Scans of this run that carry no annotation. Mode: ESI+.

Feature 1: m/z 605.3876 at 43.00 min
+, ≤ 5 %: 50.9968; 55.0549; 69.9281; 81.0701; 89.0602; 90.9770; 135.1163; 231.2374 | +++, > 20 %: 605.3875

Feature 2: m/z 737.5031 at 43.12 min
+, ≤ 5 %: 53.0255; 59.0500; 80.9486; 90.9773; 109.9053; 184.0741; 660.9472 | +++, > 20 %: 737.5022

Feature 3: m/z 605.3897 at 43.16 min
+, ≤ 5 %: 59.0499; 67.0868; 71.0866; 90.9772; 98.8818; 251.7328; 293.2081; 294.2119; 364.7825; 390.9469; 478.8729; 484.3652 | +++, > 20 %: 605.3867

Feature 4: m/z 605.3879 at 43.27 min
+, ≤ 5 %: 59.0497; 69.0703; 72.9170; 80.9485; 89.0602; 90.9770; 95.0863; 119.0141; 184.0749; 208.1966; 356.8276 | +++, > 20 %: 605.3876

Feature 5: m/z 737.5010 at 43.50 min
+, ≤ 5 %: 59.0500; 89.0609; 90.9774; 261.8830; 631.9205 | ++, 5–20 %: 184.0744 | +++, > 20 %: 737.5045

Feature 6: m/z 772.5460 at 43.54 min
+, ≤ 5 %: 59.0500; 82.0009; 86.0969; 90.9771; 115.1050; 117.0917; 183.9278; 185.0770; 215.0000; 233.1839; 239.0927; 366.0443; 376.2461; 403.2948; 449.2975; 503.0054; 520.3365; 588.3632; 620.0164 | ++, 5–20 %: 701.5105 | +++, > 20 %: 184.0734; 772.5452

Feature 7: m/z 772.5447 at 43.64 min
+, ≤ 5 %: 59.0500; 85.0133; 86.0971; 90.9774; 166.1467; 185.0766; 376.2460; 403.2956; 449.2999; 517.3290; 520.3400; 546.3539; 588.3643; 702.5094; 741.1379 | +++, > 20 %: 184.0735; 701.5082; 772.5450

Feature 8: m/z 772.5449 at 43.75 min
+, ≤ 5 %: 59.0500; 66.9429; 86.0970; 90.9773; 292.1624; 332.2197; 336.1544; 350.2298; 429.3091; 475.3153; 491.3141; 502.3593; 655.5047; 683.4974; 702.5129; 744.5402 | ++, 5–20 %: 184.0734; 546.3513; 562.3462 | +++, > 20 %: 701.5073; 772.5444

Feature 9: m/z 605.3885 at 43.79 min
+, ≤ 5 %: 59.0499; 90.9771; 121.9464; 289.7634; 311.1418; 467.0946; 525.3177 | +++, > 20 %: 605.3873

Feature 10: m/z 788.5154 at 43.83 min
+, ≤ 5 %: 81.0707; 86.0972; 389.8575; 424.1696; 498.8933 | ++, 5–20 %: 59.0500; 90.9776 | +++, > 20 %: 184.0736; 788.5235

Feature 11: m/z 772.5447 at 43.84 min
+, ≤ 5 %: 67.0893; 184.0734; 292.1649; 350.2303; 429.3093; 475.3133; 491.3095; 502.3618; 562.3455; 655.5012; 683.4997; 702.5118; 744.5518 | ++, 5–20 %: 546.3505; 701.5076 | +++, > 20 %: 772.5446

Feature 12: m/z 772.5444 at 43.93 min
+, ≤ 5 %: 59.0498; 86.0968; 90.9772; 292.1642; 350.2287; 429.3088; 431.3261; 475.3157; 491.3116; 502.3625; 683.4965; 702.5092; 744.5436 | ++, 5–20 %: 184.0735; 546.3533; 562.3477; 701.5083 | +++, > 20 %: 772.5450

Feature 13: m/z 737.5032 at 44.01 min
+, ≤ 5 %: 59.0500; 164.0082; 173.0918; 280.3097; 568.0934; 620.4351 | ++, 5–20 %: 90.9773; 184.0741 | +++, > 20 %: 737.5038

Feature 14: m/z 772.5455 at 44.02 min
+, ≤ 5 %: 57.0343; 59.0500; 67.9189; 68.0535; 81.1009; 86.0969; 90.9772; 185.0779; 205.9595; 237.0900; 266.0985; 348.2150; 429.3147; 431.3233; 470.0086; 477.3309; 548.3707; 560.3308; 702.5115 | +++, > 20 %: 184.0735; 701.5073; 772.5453

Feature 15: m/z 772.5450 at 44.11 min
+, ≤ 5 %: 59.0500; 81.0707; 86.0971; 90.9772; 125.9614; 185.0782; 196.2264; 212.8647; 348.2156; 364.2862; 431.3243; 447.3509; 477.3299; 489.2953; 504.3781; 702.5074 | ++, 5–20 %: 548.3694; 560.3281; 701.5057 | +++, > 20 %: 184.0734; 772.5450

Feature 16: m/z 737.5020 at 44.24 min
+, ≤ 5 %: 52.9390; 96.9671; 149.9073; 304.7398; 309.2043; 444.8668; 451.2826 | ++, 5–20 %: 90.9776; 184.0741 | +++, > 20 %: 737.5026

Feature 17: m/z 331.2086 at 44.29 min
+, ≤ 5 %: 176.9891; 178.8664; 222.8562; 240.8667; 259.8778; 303.8674 | ++, 5–20 %: 98.9846; 268.2636; 270.2700; 284.8565 | +++, > 20 %: 258.8773; 269.2669; 302.8671; 331.2091

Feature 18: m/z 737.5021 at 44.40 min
+, ≤ 5 %: 59.0498; 164.0092; 289.3088; 365.9602; 399.9099; 437.6854; 467.3412 | ++, 5–20 %: 90.9773; 184.0737 | +++, > 20 %: 737.5029

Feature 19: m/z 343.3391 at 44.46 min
+, ≤ 5 %: 111.1155 | ++, 5–20 %: 73.0460; 75.0253; 77.0409; 79.0201; 83.0846; 93.0421; 97.1001; 105.0718; 119.0872; 133.1026; 208.8765; 243.0842; 270.8763; 274.8710; 282.2786; 283.2463; 329.3231; 333.2487 | +++, > 20 %: 91.0563; 93.0356; 282.2430

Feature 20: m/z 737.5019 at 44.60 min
+, ≤ 5 %: 67.1967; 67.2046; 67.2073; 90.9773; 120.6299; 128.7167; 188.4067; 203.5712 | ++, 5–20 %: 67.2011; 184.0733 | +++, > 20 %: 737.5025

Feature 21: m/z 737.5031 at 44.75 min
+, ≤ 5 %: 355.9556; 561.4501 | ++, 5–20 %: 90.9772; 184.0739 | +++, > 20 %: 737.5029

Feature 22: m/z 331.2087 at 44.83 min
+, ≤ 5 %: 66.8972; 176.9896; 178.8659; 240.8670; 259.8774; 303.8675 | ++, 5–20 %: 98.9846; 268.2636; 270.2699; 284.8562 | +++, > 20 %: 258.8772; 269.2669; 302.8671; 331.2090

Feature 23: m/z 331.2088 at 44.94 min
+, ≤ 5 %: 66.8952; 176.9889; 178.8664; 240.8664; 259.8787; 303.8677 | ++, 5–20 %: 98.9846; 268.2635; 270.2700; 284.8559 | +++, > 20 %: 258.8770; 269.2668; 302.8671; 331.2090

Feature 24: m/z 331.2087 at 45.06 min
+, ≤ 5 %: 176.9889; 178.8665; 240.8665; 259.8772; 303.8683 | ++, 5–20 %: 98.9846; 258.8771; 268.2635; 270.2701; 284.8559 | +++, > 20 %: 269.2668; 302.8669; 331.2089

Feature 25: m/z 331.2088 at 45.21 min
+, ≤ 5 %: 176.9899; 178.8665; 240.8665; 259.8785; 303.8683 | ++, 5–20 %: 98.9846; 268.2636; 270.2700; 284.8563 | +++, > 20 %: 258.8774; 269.2669; 302.8670; 331.2091

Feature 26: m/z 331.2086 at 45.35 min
+, ≤ 5 %: 176.9896; 178.8660; 240.8667; 259.8773; 303.8676 | ++, 5–20 %: 98.9846; 258.8772; 268.2635; 270.2698; 284.8561 | +++, > 20 %: 269.2668; 302.8670; 331.2090

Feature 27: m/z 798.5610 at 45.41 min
+, ≤ 5 %: 66.9408; 66.9447; 86.0970; 90.9769; 292.1643; 376.2449; 392.2754; 429.3092; 502.3658; 517.3259; 547.3553; 709.5146; 728.5263 | ++, 5–20 %: 184.0735; 475.3139; 546.3511; 588.3609 | +++, > 20 %: 727.5236; 798.5603

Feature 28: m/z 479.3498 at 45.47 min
+, ≤ 5 %: 57.0707; 59.0500; 69.0705; 89.0602; 90.9772; 91.0578; 95.0858; 104.1071; 125.0001; 184.0732; 314.8330; 340.7980; 341.2401; 419.2586; 462.3427 | ++, 5–20 %: 86.0971 | +++, > 20 %: 461.3394; 479.3498

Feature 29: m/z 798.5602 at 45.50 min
+, ≤ 5 %: 66.9252; 66.9291; 90.9769; 292.1630; 376.2458; 429.3078; 475.3167; 502.3614; 517.3255; 547.3546; 681.5171; 728.5244 | ++, 5–20 %: 184.0734; 546.3508; 588.3608 | +++, > 20 %: 727.5225; 798.5597

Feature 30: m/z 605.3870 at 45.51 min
+, ≤ 5 %: 68.0706; 80.9483; 89.0601; 172.7938; 184.0732; 209.8694; 280.2625; 320.2614; 336.7983; 342.8424; 364.7791; 484.5464; 506.7551 | ++, 5–20 %: 90.9769 | +++, > 20 %: 605.3881

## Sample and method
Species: Bathymodiolus azoricus
MS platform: Q Exactive
Preparation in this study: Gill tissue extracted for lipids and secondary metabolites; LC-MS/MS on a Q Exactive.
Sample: material: gill tissue
Dataset: Bathymodiolus comp
Repository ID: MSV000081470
